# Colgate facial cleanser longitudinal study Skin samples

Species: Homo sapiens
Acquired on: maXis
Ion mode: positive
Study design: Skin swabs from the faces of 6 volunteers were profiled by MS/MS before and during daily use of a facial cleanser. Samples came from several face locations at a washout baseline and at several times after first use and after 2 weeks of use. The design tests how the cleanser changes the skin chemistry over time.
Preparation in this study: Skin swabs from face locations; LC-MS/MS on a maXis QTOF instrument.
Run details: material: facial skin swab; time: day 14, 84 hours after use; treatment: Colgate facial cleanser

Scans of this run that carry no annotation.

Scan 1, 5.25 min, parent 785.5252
(143.115, 12)
(165.164, 7)
(233.105, 11)
(236.151, 10)
(268.261, 100)
(269.273, 11)
(371.324, 41)
(372.329, 10)
(469.330, 8)
(769.460, 8)

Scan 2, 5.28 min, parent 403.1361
(113.962, 75)
(193.125, 45)
(211.925, 60)
(229.935, 46)
(259.144, 55)
(300.164, 40)
(375.130, 53)
(380.117, 64)
(398.136, 100)
(400.132, 57)

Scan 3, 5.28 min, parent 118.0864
(91.056, 12)
(118.088, 100)

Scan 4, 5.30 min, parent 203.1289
(158.110, 34)
(189.111, 11)
(203.130, 100)

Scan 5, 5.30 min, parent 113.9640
(102.507, 22)
(113.964, 100)

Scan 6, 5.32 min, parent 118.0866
(76.937, 100)

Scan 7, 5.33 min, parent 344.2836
(104.073, 88)
(155.141, 42)
(163.079, 90)
(172.937, 37)
(191.111, 47)
(229.172, 44)
(240.241, 100)
(267.203, 44)
(289.202, 47)
(291.235, 37)

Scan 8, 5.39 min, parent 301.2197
(93.068, 8)
(95.086, 11)
(97.065, 8)
(106.083, 8)
(121.101, 10)
(125.134, 7)
(133.098, 8)
(161.133, 8)
(225.226, 7)
(301.221, 100)

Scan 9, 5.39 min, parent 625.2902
(445.307, 100)
(446.315, 27)
(499.319, 10)
(527.316, 89)
(528.322, 18)
(529.329, 11)
(545.330, 21)
(546.342, 9)
(622.022, 32)
(625.282, 87)

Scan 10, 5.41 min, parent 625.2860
(191.083, 25)
(197.153, 25)
(248.910, 26)
(338.110, 30)
(445.319, 77)
(527.322, 94)
(528.308, 34)
(545.337, 53)
(622.021, 45)
(625.284, 100)

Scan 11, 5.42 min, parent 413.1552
(145.105, 13)
(187.069, 14)
(211.140, 12)
(285.021, 14)
(285.153, 17)
(349.111, 53)
(367.123, 100)
(386.128, 14)
(390.135, 41)
(411.339, 20)

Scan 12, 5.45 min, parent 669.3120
(165.129, 9)
(337.107, 9)
(353.086, 14)
(471.218, 9)
(489.346, 51)
(490.344, 26)
(571.349, 100)
(572.350, 14)
(589.355, 27)
(669.314, 63)

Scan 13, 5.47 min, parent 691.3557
(143.032, 17)
(206.997, 28)
(225.005, 100)
(229.216, 32)
(313.062, 24)
(314.062, 16)
(357.092, 17)
(401.112, 24)
(511.386, 54)
(691.352, 61)

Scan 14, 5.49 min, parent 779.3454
(559.379, 11)
(578.401, 11)
(631.398, 29)
(632.402, 9)
(694.005, 16)
(735.358, 85)
(736.357, 33)
(737.358, 9)
(759.371, 9)
(779.343, 100)

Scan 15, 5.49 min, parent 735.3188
(177.114, 43)
(185.186, 33)
(225.004, 100)
(229.215, 43)
(273.246, 40)
(358.082, 34)
(555.409, 89)
(595.214, 40)
(691.322, 47)
(735.311, 82)

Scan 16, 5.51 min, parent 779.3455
(225.011, 20)
(579.398, 12)
(631.397, 27)
(632.411, 13)
(633.414, 7)
(693.996, 27)
(735.353, 49)
(736.362, 17)
(777.476, 8)
(779.343, 100)

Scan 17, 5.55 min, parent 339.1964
(99.044, 13)
(99.083, 18)
(216.138, 15)
(296.131, 13)
(299.159, 13)
(303.161, 17)
(337.065, 22)
(337.100, 41)
(337.240, 17)
(339.195, 100)

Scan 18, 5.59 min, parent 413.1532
(241.070, 33)
(244.076, 33)
(273.184, 37)
(287.044, 30)
(367.123, 62)
(385.132, 100)
(386.125, 32)
(390.145, 55)
(408.148, 48)
(411.224, 34)

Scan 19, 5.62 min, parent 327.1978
(160.120, 12)
(237.224, 41)
(243.250, 12)
(245.227, 13)
(263.199, 13)
(275.209, 28)
(285.292, 21)
(303.301, 17)
(325.282, 13)
(327.202, 100)

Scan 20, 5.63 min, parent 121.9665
(90.951, 7)
(113.960, 8)
(121.968, 100)

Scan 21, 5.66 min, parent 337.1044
(99.080, 19)
(109.064, 18)
(159.084, 18)
(193.137, 22)
(195.123, 15)
(217.195, 22)
(287.160, 19)
(313.146, 16)
(335.215, 41)
(337.107, 100)

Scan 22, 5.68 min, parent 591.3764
(89.061, 4)
(199.172, 3)
(229.147, 3)
(294.138, 3)
(327.346, 3)
(441.222, 3)
(467.196, 2)
(589.279, 3)
(589.368, 4)
(591.370, 100)

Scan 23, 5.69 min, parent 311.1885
(95.083, 16)
(97.103, 11)
(113.134, 17)
(179.053, 16)
(233.107, 14)
(267.238, 14)
(275.206, 19)
(293.211, 100)
(294.210, 26)
(295.218, 36)

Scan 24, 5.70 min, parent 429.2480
(133.085, 16)
(171.146, 12)
(240.163, 12)
(287.190, 24)
(349.297, 100)
(350.301, 20)
(367.152, 42)
(371.247, 10)
(385.166, 18)
(429.244, 85)

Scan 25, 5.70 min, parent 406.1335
(235.077, 9)
(285.157, 16)
(301.159, 11)
(303.162, 100)
(304.165, 12)
(344.184, 21)
(346.173, 9)
(383.116, 25)
(385.155, 10)
(401.128, 14)

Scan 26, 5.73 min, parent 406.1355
(165.040, 12)
(229.083, 12)
(233.087, 20)
(277.147, 15)
(301.141, 15)
(303.160, 100)
(304.164, 14)
(382.157, 27)
(383.114, 51)
(401.127, 19)

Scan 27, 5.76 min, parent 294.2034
(143.102, 3)
(161.133, 3)
(206.157, 3)
(237.121, 3)
(237.221, 3)
(241.198, 3)
(253.983, 3)
(271.103, 3)
(292.198, 4)
(294.203, 100)

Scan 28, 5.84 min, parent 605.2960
(193.050, 1)
(239.091, 2)
(287.143, 1)
(337.110, 1)
(485.344, 6)
(486.351, 3)
(525.336, 1)
(525.400, 2)
(603.352, 1)
(605.296, 100)

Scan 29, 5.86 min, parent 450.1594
(283.134, 6)
(303.163, 10)
(329.177, 21)
(347.188, 100)
(348.194, 6)
(409.131, 39)
(410.138, 7)
(427.146, 52)
(428.163, 6)
(429.136, 7)

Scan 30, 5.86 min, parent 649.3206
(289.180, 5)
(297.241, 34)
(298.246, 5)
(303.163, 7)
(377.209, 8)
(379.196, 5)
(529.365, 18)
(530.381, 7)
(569.416, 8)
(649.321, 100)

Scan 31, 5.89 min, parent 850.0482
(236.955, 6)
(248.918, 6)
(308.223, 6)
(347.187, 7)
(563.970, 5)
(675.973, 15)
(695.988, 7)
(808.004, 100)
(809.003, 23)
(850.060, 34)

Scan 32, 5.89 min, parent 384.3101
(104.075, 23)
(150.972, 16)
(277.088, 14)
(327.177, 15)
(327.250, 23)
(331.214, 20)
(366.269, 15)
(382.194, 14)
(382.280, 15)
(384.305, 100)

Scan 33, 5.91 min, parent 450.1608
(126.970, 11)
(133.089, 11)
(251.199, 8)
(329.176, 21)
(347.187, 100)
(348.187, 30)
(373.210, 10)
(409.131, 48)
(427.146, 45)
(447.284, 13)

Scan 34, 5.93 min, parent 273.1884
(95.081, 7)
(101.062, 6)
(121.104, 5)
(165.130, 6)
(191.139, 5)
(234.230, 8)
(240.234, 6)
(271.228, 6)
(271.299, 3)
(273.186, 100)

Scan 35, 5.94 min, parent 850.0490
(371.204, 11)
(373.201, 62)
(374.202, 11)
(453.158, 82)
(454.163, 18)
(471.962, 7)
(675.980, 16)
(807.997, 100)
(809.000, 21)
(850.044, 58)

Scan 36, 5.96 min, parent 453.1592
(125.096, 8)
(257.119, 8)
(263.198, 8)
(329.173, 9)
(347.184, 9)
(373.203, 100)
(374.214, 30)
(384.229, 7)
(414.226, 12)
(453.158, 54)

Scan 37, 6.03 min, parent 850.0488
(431.948, 6)
(543.962, 7)
(583.970, 6)
(675.980, 11)
(807.999, 100)
(809.003, 23)
(846.526, 40)
(847.536, 32)
(848.543, 10)
(850.047, 26)

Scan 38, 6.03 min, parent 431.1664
(211.929, 46)
(229.941, 40)
(269.158, 35)
(287.164, 100)
(328.190, 32)
(385.137, 64)
(390.135, 36)
(403.147, 91)
(408.146, 80)
(426.159, 70)

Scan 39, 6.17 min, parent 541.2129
(119.000, 13)
(303.157, 15)
(347.187, 14)
(349.178, 13)
(373.199, 21)
(429.311, 14)
(461.258, 100)
(462.258, 54)
(489.485, 14)
(541.207, 42)

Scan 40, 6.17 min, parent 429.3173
(129.050, 24)
(181.086, 25)
(215.053, 25)
(221.143, 21)
(223.035, 27)
(355.188, 24)
(386.204, 27)
(390.170, 36)
(426.165, 22)
(429.319, 100)

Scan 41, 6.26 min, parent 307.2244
(97.065, 7)
(109.100, 10)
(125.055, 8)
(189.107, 7)
(230.029, 6)
(241.203, 6)
(250.004, 6)
(288.280, 7)
(305.207, 17)
(307.223, 100)

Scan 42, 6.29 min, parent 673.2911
(133.081, 100)
(189.167, 40)
(203.125, 43)
(221.097, 34)
(227.201, 32)
(413.259, 33)
(591.334, 38)
(593.344, 43)
(671.467, 35)
(673.298, 61)

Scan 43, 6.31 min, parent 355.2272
(120.066, 10)
(149.981, 5)
(297.237, 5)
(314.141, 7)
(320.252, 5)
(325.219, 6)
(333.151, 10)
(353.193, 5)
(353.268, 15)
(355.227, 100)

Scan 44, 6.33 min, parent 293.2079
(91.050, 6)
(99.082, 15)
(180.990, 6)
(229.190, 7)
(241.199, 8)
(269.084, 6)
(277.221, 7)
(277.245, 6)
(291.186, 20)
(293.207, 100)

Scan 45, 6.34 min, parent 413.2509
(200.979, 1)
(237.038, 1)
(241.074, 1)
(321.207, 1)
(351.168, 1)
(355.240, 1)
(375.157, 1)
(376.165, 1)
(411.088, 1)
(413.251, 100)

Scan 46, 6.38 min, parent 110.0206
(87.009, 100)
(99.015, 88)

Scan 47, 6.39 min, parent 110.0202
(81.939, 7)
(87.006, 100)
(96.010, 36)
(98.951, 3)
(99.014, 91)
(99.914, 6)
(99.949, 7)
(110.018, 42)

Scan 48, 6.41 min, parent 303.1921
(110.104, 7)
(177.131, 8)
(212.021, 7)
(253.189, 9)
(283.254, 7)
(284.265, 7)
(285.237, 14)
(286.216, 6)
(301.148, 12)
(303.191, 100)

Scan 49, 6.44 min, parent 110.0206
(99.015, 100)
(99.950, 94)

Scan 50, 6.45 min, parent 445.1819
(113.961, 42)
(211.934, 40)
(229.945, 94)
(301.180, 51)
(399.151, 60)
(404.168, 63)
(417.170, 42)
(422.167, 100)
(440.181, 39)
(441.186, 58)

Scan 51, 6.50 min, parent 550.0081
(133.971, 100)
(149.019, 49)
(164.943, 57)
(293.140, 55)
(297.148, 52)
(299.131, 73)
(343.163, 61)
(432.939, 49)
(527.493, 65)
(547.408, 72)

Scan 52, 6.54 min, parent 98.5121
(87.004, 38)
(89.507, 17)
(96.012, 14)
(98.512, 100)

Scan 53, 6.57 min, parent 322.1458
(151.018, 3)
(153.036, 3)
(173.131, 3)
(193.065, 3)
(279.101, 4)
(299.131, 100)
(300.132, 21)
(305.245, 8)
(320.228, 5)
(322.147, 15)

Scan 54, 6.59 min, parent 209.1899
(95.088, 8)
(97.067, 4)
(109.100, 4)
(111.080, 6)
(111.120, 5)
(121.100, 7)
(150.060, 4)
(191.181, 37)
(192.182, 5)
(209.192, 100)

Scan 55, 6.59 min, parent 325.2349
(105.069, 9)
(111.082, 11)
(180.061, 15)
(299.128, 12)
(300.130, 24)
(301.151, 12)
(305.244, 32)
(307.246, 10)
(323.259, 22)
(325.233, 100)

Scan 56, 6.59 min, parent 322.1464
(193.066, 6)
(194.068, 4)
(269.221, 4)
(279.107, 10)
(281.126, 4)
(297.112, 5)
(299.131, 100)
(300.132, 9)
(301.136, 5)
(305.252, 11)

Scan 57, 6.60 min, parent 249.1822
(93.067, 98)
(124.091, 78)
(133.979, 89)
(137.128, 69)
(153.084, 74)
(166.104, 86)
(187.005, 77)
(191.177, 83)
(219.176, 100)
(233.183, 74)

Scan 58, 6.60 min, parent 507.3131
(127.113, 14)
(214.026, 17)
(253.211, 16)
(279.104, 23)
(281.119, 30)
(299.130, 100)
(300.132, 37)
(317.141, 15)
(505.321, 18)
(507.313, 65)

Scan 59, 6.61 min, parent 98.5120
(86.968, 84)
(87.005, 72)
(90.005, 100)
(90.951, 72)

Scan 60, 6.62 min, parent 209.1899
(91.104, 8)
(97.102, 32)
(137.100, 47)
(167.960, 25)
(173.126, 7)
(175.112, 30)
(191.176, 14)
(197.018, 26)
(209.187, 100)

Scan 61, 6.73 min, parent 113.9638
(103.505, 4)
(113.964, 100)

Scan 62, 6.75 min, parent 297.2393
(95.087, 9)
(123.118, 9)
(148.066, 7)
(148.085, 7)
(179.111, 7)
(215.176, 8)
(217.195, 9)
(245.229, 10)
(277.217, 7)
(297.238, 100)

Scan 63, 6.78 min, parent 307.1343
(160.012, 5)
(171.017, 5)
(173.018, 6)
(173.081, 5)
(196.014, 5)
(216.042, 6)
(218.068, 5)
(305.112, 20)
(305.209, 11)
(307.134, 100)

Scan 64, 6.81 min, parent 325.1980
(145.103, 32)
(163.113, 33)
(163.151, 45)
(179.066, 36)
(241.198, 35)
(249.184, 33)
(319.147, 33)
(321.151, 38)
(323.250, 68)
(323.275, 100)

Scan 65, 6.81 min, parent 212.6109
(95.087, 33)
(109.097, 31)
(112.083, 31)
(121.102, 57)
(137.132, 37)
(144.957, 33)
(164.986, 100)
(165.983, 39)
(170.993, 42)
(187.996, 97)

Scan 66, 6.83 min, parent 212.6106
(95.085, 37)
(109.099, 26)
(121.100, 26)
(123.113, 42)
(149.125, 17)
(154.996, 19)
(164.984, 27)
(187.999, 100)
(189.004, 19)
(190.989, 17)

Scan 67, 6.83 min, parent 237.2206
(95.084, 100)
(97.097, 58)
(107.081, 44)
(135.119, 49)
(137.126, 61)
(176.030, 44)
(214.016, 44)
(216.185, 57)
(218.198, 47)
(219.212, 56)

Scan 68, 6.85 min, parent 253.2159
(97.103, 20)
(100.074, 20)
(111.118, 32)
(121.097, 18)
(125.132, 27)
(137.140, 18)
(171.127, 22)
(217.199, 31)
(235.203, 53)
(253.212, 100)

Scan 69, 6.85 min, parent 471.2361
(193.081, 3)
(195.122, 7)
(241.218, 3)
(391.340, 37)
(392.346, 8)
(393.347, 3)
(424.246, 3)
(432.241, 3)
(449.043, 3)
(471.235, 100)

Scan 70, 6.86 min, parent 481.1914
(113.094, 8)
(206.016, 5)
(241.215, 19)
(375.226, 7)
(399.235, 8)
(401.234, 100)
(402.239, 20)
(403.239, 13)
(478.378, 8)
(481.192, 28)

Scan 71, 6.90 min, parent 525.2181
(160.994, 4)
(249.035, 4)
(313.147, 4)
(313.186, 4)
(375.216, 5)
(401.238, 19)
(445.264, 100)
(446.266, 25)
(447.265, 6)
(525.218, 45)

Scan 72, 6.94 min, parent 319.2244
(95.088, 2)
(195.077, 2)
(214.189, 2)
(225.222, 3)
(270.188, 1)
(299.254, 2)
(303.286, 1)
(313.958, 2)
(317.168, 2)
(319.223, 100)

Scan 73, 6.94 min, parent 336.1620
(179.052, 8)
(205.064, 14)
(213.039, 6)
(225.214, 6)
(291.109, 8)
(311.132, 14)
(313.145, 100)
(314.155, 7)
(334.240, 6)
(336.159, 12)

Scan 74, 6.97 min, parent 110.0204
(82.941, 35)
(87.002, 36)
(90.006, 44)
(90.944, 30)
(98.893, 7)
(99.012, 100)
(110.024, 40)

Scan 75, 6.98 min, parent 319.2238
(187.002, 2)
(195.056, 2)
(219.171, 2)
(223.024, 2)
(225.224, 3)
(230.217, 2)
(244.856, 2)
(317.162, 2)
(317.245, 2)
(319.223, 100)

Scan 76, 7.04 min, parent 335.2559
(111.113, 3)
(191.048, 3)
(194.121, 3)
(219.060, 3)
(222.159, 3)
(234.121, 3)
(278.165, 3)
(333.150, 8)
(333.239, 4)
(335.253, 100)

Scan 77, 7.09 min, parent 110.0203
(98.511, 100)
(99.009, 9)

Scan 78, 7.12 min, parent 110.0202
(81.937, 28)
(86.006, 42)
(87.004, 64)
(90.947, 53)
(96.009, 29)
(99.014, 100)
(100.004, 8)
(104.938, 8)
(105.062, 8)

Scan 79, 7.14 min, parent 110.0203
(87.002, 65)
(97.008, 86)
(98.942, 37)
(99.015, 100)

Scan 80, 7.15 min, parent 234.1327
(83.086, 10)
(95.084, 11)
(113.972, 6)
(123.122, 6)
(131.977, 8)
(146.973, 11)
(164.987, 13)
(186.001, 16)
(188.002, 100)
(189.000, 10)

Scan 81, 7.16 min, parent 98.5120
(87.509, 23)
(98.512, 100)

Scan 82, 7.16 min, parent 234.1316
(127.145, 21)
(146.965, 16)
(157.985, 18)
(162.988, 17)
(164.983, 14)
(168.955, 17)
(174.973, 19)
(186.009, 24)
(187.999, 100)
(189.003, 38)

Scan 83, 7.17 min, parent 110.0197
(109.076, 100)
(109.099, 30)
(110.072, 28)
(110.099, 39)

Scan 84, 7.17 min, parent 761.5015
(133.085, 3)
(205.119, 3)
(269.187, 4)
(295.197, 3)
(437.190, 3)
(441.224, 12)
(467.302, 3)
(636.372, 3)
(758.552, 5)
(761.502, 100)

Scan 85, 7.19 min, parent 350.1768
(307.137, 8)
(309.153, 8)
(310.160, 3)
(325.150, 5)
(327.161, 100)
(328.164, 16)
(348.261, 4)
(350.177, 3)

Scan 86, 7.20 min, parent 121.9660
(81.070, 1)
(98.947, 3)
(101.084, 1)
(103.953, 4)
(117.959, 5)
(121.967, 100)

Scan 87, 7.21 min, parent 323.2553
(93.067, 2)
(95.085, 4)
(121.102, 3)
(139.113, 3)
(163.111, 4)
(259.205, 5)
(277.216, 5)
(305.246, 3)
(321.239, 50)
(323.253, 100)

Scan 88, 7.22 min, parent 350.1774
(197.023, 4)
(215.040, 6)
(239.242, 16)
(305.125, 5)
(307.156, 6)
(313.273, 19)
(327.161, 100)
(328.166, 21)
(331.285, 14)
(350.178, 10)

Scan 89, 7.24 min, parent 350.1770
(215.037, 8)
(239.235, 25)
(257.250, 8)
(307.135, 8)
(313.271, 55)
(314.279, 13)
(327.160, 100)
(328.166, 21)
(331.284, 23)
(332.288, 10)

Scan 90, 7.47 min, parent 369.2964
(107.087, 3)
(123.044, 4)
(123.119, 5)
(215.048, 3)
(237.097, 3)
(268.258, 3)
(323.178, 3)
(367.277, 47)
(367.331, 5)
(369.293, 100)

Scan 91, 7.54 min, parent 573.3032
(133.084, 2)
(211.242, 2)
(283.177, 7)
(343.317, 2)
(453.350, 3)
(493.338, 3)
(493.411, 26)
(494.412, 9)
(571.356, 3)
(573.304, 100)

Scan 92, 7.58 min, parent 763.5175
(201.127, 4)
(205.015, 6)
(221.145, 5)
(231.145, 4)
(283.269, 5)
(285.288, 4)
(347.254, 4)
(389.263, 4)
(761.346, 5)
(763.517, 100)

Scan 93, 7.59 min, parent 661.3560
(239.084, 2)
(265.103, 1)
(335.252, 4)
(336.263, 1)
(337.104, 2)
(347.261, 2)
(541.405, 8)
(542.414, 3)
(581.408, 1)
(661.356, 100)

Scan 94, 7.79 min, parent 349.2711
(189.169, 2)
(207.141, 3)
(287.236, 5)
(303.126, 2)
(305.242, 3)
(306.282, 5)
(347.181, 2)
(347.256, 12)
(347.296, 5)
(349.269, 100)

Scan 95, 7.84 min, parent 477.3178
(248.206, 16)
(349.278, 22)
(397.329, 100)
(398.330, 68)
(417.335, 14)
(474.330, 15)
(475.318, 19)
(475.337, 18)
(475.374, 18)
(477.319, 86)

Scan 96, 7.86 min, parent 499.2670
(181.079, 2)
(184.951, 2)
(192.974, 2)
(283.208, 2)
(357.217, 3)
(413.231, 2)
(467.380, 2)
(472.250, 2)
(497.351, 4)
(499.266, 100)

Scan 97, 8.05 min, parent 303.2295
(125.091, 16)
(129.054, 25)
(137.899, 4)
(256.165, 19)
(265.144, 17)
(265.176, 9)
(303.232, 100)

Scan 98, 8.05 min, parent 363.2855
(99.113, 9)
(149.031, 9)
(203.120, 10)
(232.203, 7)
(251.114, 7)
(265.152, 7)
(276.079, 6)
(301.123, 6)
(361.200, 9)
(363.286, 100)

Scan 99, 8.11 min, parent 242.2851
(111.113, 1)
(242.283, 100)

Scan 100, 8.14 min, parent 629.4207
(133.090, 15)
(283.269, 18)
(331.257, 19)
(349.314, 14)
(363.156, 20)
(511.391, 30)
(538.363, 12)
(552.403, 16)
(627.449, 15)
(629.428, 100)

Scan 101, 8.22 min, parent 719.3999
(221.140, 2)
(283.174, 2)
(283.262, 6)
(284.263, 2)
(504.335, 2)
(599.448, 12)
(600.455, 3)
(639.452, 3)
(717.499, 2)
(719.396, 100)

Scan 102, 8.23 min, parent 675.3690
(177.113, 6)
(233.174, 6)
(265.102, 5)
(283.264, 12)
(555.429, 9)
(556.423, 5)
(595.476, 7)
(673.454, 6)
(673.503, 5)
(675.372, 100)

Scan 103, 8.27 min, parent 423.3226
(113.093, 5)
(149.059, 4)
(157.104, 5)
(251.130, 6)
(255.224, 4)
(335.264, 5)
(369.282, 4)
(405.343, 6)
(421.223, 6)
(423.320, 100)

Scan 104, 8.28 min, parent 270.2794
(97.059, 4)
(199.174, 5)
(206.191, 4)
(211.058, 5)
(211.203, 5)
(219.209, 4)
(237.110, 4)
(237.220, 10)
(268.166, 3)
(270.282, 100)

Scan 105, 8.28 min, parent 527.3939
(95.087, 23)
(151.073, 18)
(202.078, 15)
(229.031, 17)
(255.118, 18)
(286.284, 20)
(471.235, 17)
(524.357, 66)
(524.862, 100)
(525.358, 70)

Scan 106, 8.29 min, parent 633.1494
(193.126, 22)
(224.064, 22)
(255.178, 22)
(275.130, 24)
(372.103, 28)
(373.099, 30)
(384.251, 28)
(405.239, 24)
(631.475, 37)
(633.144, 100)

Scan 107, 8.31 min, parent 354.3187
(155.083, 15)
(198.231, 18)
(275.267, 21)
(293.281, 28)
(294.305, 15)
(313.286, 17)
(313.320, 15)
(327.288, 25)
(331.302, 32)
(354.320, 100)

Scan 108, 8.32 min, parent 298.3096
(132.097, 6)
(181.160, 7)
(221.136, 6)
(229.218, 13)
(239.231, 7)
(257.247, 61)
(258.251, 13)
(267.050, 6)
(280.126, 6)
(298.314, 100)

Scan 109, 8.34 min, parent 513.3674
(81.032, 31)
(101.097, 18)
(115.111, 65)
(117.092, 66)
(173.153, 100)
(174.155, 27)
(175.134, 20)
(214.152, 15)
(231.195, 42)
(289.244, 16)

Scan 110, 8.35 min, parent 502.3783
(115.076, 14)
(115.112, 34)
(117.091, 100)
(118.094, 9)
(173.153, 67)
(174.157, 11)
(175.133, 77)
(233.175, 51)
(234.183, 10)
(291.217, 30)

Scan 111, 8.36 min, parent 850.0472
(131.037, 6)
(174.097, 6)
(243.937, 6)
(406.260, 5)
(429.283, 6)
(675.999, 9)
(808.004, 100)
(809.000, 26)
(847.565, 9)
(850.046, 45)

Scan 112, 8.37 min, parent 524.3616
(159.138, 13)
(173.154, 14)
(193.126, 16)
(231.197, 23)
(251.187, 17)
(348.306, 16)
(445.301, 17)
(487.337, 15)
(522.397, 22)
(524.360, 100)

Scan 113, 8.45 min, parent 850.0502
(225.943, 8)
(299.930, 7)
(457.292, 20)
(458.297, 10)
(543.963, 7)
(563.963, 11)
(675.988, 21)
(808.002, 100)
(808.995, 28)
(850.047, 45)

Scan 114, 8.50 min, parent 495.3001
(99.044, 4)
(122.036, 4)
(123.081, 4)
(132.102, 4)
(149.134, 4)
(209.111, 4)
(291.126, 4)
(295.254, 4)
(325.200, 4)
(495.299, 100)

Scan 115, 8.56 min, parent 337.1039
(98.075, 7)
(100.078, 5)
(113.090, 5)
(115.112, 6)
(142.122, 6)
(284.289, 6)
(291.252, 6)
(321.317, 11)
(335.263, 7)
(337.106, 100)

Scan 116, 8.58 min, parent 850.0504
(319.925, 4)
(328.913, 4)
(523.964, 4)
(543.953, 4)
(583.970, 7)
(675.990, 7)
(695.994, 6)
(807.997, 100)
(809.005, 18)
(850.045, 31)

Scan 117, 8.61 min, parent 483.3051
(109.106, 10)
(157.085, 11)
(171.143, 14)
(184.170, 10)
(242.024, 13)
(267.238, 12)
(339.170, 9)
(462.440, 8)
(481.378, 16)
(483.305, 100)

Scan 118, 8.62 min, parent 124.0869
(105.951, 1)
(124.086, 100)
